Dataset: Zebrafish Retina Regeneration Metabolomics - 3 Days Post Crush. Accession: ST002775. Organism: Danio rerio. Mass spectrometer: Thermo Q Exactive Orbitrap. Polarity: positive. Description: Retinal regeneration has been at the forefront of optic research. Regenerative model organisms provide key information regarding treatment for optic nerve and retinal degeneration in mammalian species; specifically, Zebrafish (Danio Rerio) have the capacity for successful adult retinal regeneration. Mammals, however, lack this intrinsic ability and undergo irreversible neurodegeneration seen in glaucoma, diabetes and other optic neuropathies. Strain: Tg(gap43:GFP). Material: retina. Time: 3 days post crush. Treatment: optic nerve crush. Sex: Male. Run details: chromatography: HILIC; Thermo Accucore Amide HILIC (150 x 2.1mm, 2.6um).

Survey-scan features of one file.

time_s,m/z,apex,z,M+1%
223,139.112,1.2e5,-,-
224,296.119,1.3e6,1,11
224,295.115,9.2e5,-,-
224,295.113,8.2e5,-,-
224,295.130,5.3e5,-,-
224,352.165,5.1e5,-,-
224,140.082,4.3e5,-,-
224,120.081,4.2e5,-,-
224,548.274,4.1e5,-,-
224,136.062,3.5e5,-,-
224,208.181,3.4e5,-,-
224,295.111,3.2e5,-,-
224,151.096,3.2e5,-,-
224,210.098,3.0e5,-,-
224,73.780,2.4e5,-,-
224,295.108,2.1e5,-,-
224,95.061,2.0e5,-,-
224,194.117,1.7e5,-,-
224,178.097,1.2e5,-,-
225,86.097,2.2e6,1,5
225,258.170,7.0e5,1,16
225,189.102,6.0e5,-,-
225,296.122,5.1e5,1,26
225,295.131,4.8e5,-,-
225,152.082,4.0e5,-,-
225,301.152,2.7e5,-,-
225,295.134,2.2e5,-,-
225,155.118,1.7e5,-,-
225,295.138,1.5e5,-,-
225,208.164,1.4e5,-,-
225,235.155,1.4e5,-,-
226,246.206,2.8e6,1,15
226,242.113,6.5e5,1,12
226,330.094,5.9e5,1,14
226,228.149,5.9e5,-,-
226,162.058,3.8e5,-,-
226,150.077,3.1e5,-,-
226,453.180,3.1e5,-,-
226,162.998,3.0e5,-,-
226,216.171,2.7e5,-,-
